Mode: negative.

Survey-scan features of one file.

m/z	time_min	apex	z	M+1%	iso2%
501.000	11.12	6.8e4	-	-	-
424.258	11.12	5.8e4	-	-	-
367.487	11.13	3.9e5	1	22	-
570.966	11.13	5.7e4	-	-	-
71.014	11.14	3.9e5	-	-	-
72.993	11.14	3.5e5	-	-	-
134.048	11.14	3.4e5	-	-	-
228.985	11.14	2.2e5	-	-	-
158.925	11.14	1.8e5	-	-	-
649.010	11.14	1.8e5	-	-	-
427.028	11.14	1.7e5	-	-	-
86.001	11.14	1.7e5	-	-	-
278.952	11.14	1.1e5	-	-	-
422.066	11.14	9.8e4	-	-	-
81.779	11.14	7.9e4	-	-	-
239.004	11.14	6.1e4	-	-	-
423.062	11.16	3.5e5	-	-	-
437.007	11.16	1.5e5	-	-	-
78.959	11.16	3.9e5	-	-	-
112.988	11.16	3.5e5	-	-	-
713.507	11.16	1.4e5	-	-	-
116.035	11.16	1.1e5	-	-	-
101.003	11.16	1.0e5	-	-	-
344.980	11.16	7.6e4	-	-	-
260.860	11.16	6.3e4	-	-	-
566.054	11.18	3.2e5	-	-	-
536.959	11.18	9.9e4	-	-	-
422.985	11.19	2.9e5	-	-	-
89.006	11.19	2.0e5	-	-	-
74.001	11.19	1.9e5	-	-	-
330.048	11.19	1.0e5	-	-	-
424.052	11.19	9.6e4	-	-	-
438.009	11.19	8.9e4	-	-	-
277.146	11.19	8.0e4	-	-	-
87.009	11.21	5.4e5	-	-	-
402.997	11.21	4.3e5	1	17	-
157.012	11.21	3.8e5	-	-	-
207.093	11.21	3.7e5	-	-	-
135.013	11.21	3.1e5	-	-	-
567.054	11.21	1.0e5	-	-	-
281.464	11.21	1.0e5	-	-	-
304.983	11.21	9.7e4	-	-	-
530.960	11.21	9.1e4	-	-	-
73.030	11.21	9.1e4	-	-	-
244.962	11.21	8.8e4	-	-	-
289.116	11.21	8.5e4	-	-	-
479.110	11.21	6.4e4	-	-	-
256.237	11.21	5.8e4	-	-	-
422.801	11.23	2.3e5	-	-	-
457.997	11.24	4.6e5	-	-	-
423.253	11.24	4.2e5	-	-	-
426.032	11.24	3.9e5	-	-	-
105.758	11.24	3.0e5	-	-	-
422.057	11.24	2.6e5	-	-	-
88.986	11.24	2.3e5	-	-	-
207.002	11.24	2.0e5	-	-	-
129.031	11.24	1.8e5	-	-	-
282.021	11.24	1.6e5	-	-	-
306.052	11.24	1.5e5	-	-	-
422.257	11.24	1.1e5	-	-	-
308.979	11.24	9.9e4	-	-	-
209.031	11.24	9.5e4	-	-	-
105.509	11.24	6.8e4	-	-	-
289.012	11.24	6.3e4	-	-	-
176.021	11.26	3.6e5	-	-	-
536.069	11.26	6.5e4	-	-	-
516.959	11.28	6.0e4	-	-	-
422.793	11.29	3.1e5	1	16	-
112.988	11.29	2.6e5	-	-	-
527.067	11.29	1.6e5	-	-	-
423.264	11.29	1.5e5	-	-	-
159.030	11.29	1.3e5	-	-	-
290.008	11.29	1.2e5	-	-	-
293.177	11.29	1.2e5	-	-	-
379.069	11.29	9.3e4	-	-	-
421.795	11.29	7.2e4	-	-	-
422.780	11.31	8.3e4	-	-	-
378.038	11.31	3.7e5	-	-	-
104.036	11.31	3.5e5	-	-	-
319.045	11.31	2.9e5	1	17	-
423.258	11.31	2.2e5	-	-	-
207.097	11.31	1.6e5	-	-	-
422.066	11.31	5.9e4	-	-	-
380.037	11.34	1.8e5	-	-	-
135.043	11.34	1.5e5	-	-	-
362.052	11.34	1.5e5	-	-	-
364.042	11.34	1.4e5	-	-	-
445.006	11.34	7.0e4	-	-	-
422.943	11.34	6.6e4	-	-	-
277.057	11.34	5.9e4	-	-	-
230.000	11.34	5.4e4	-	-	-
277.145	11.34	5.1e4	-	-	-
422.969	11.36	6.3e4	-	-	-
161.027	11.36	1.2e5	-	-	-
81.046	11.36	8.5e4	-	-	-
96.009	11.36	6.7e4	-	-	-
392.028	11.36	6.2e4	-	-	-
570.075	11.36	5.6e4	-	-	-
406.045	11.36	5.2e4	-	-	-
241.012	11.39	3.4e5	-	-	-
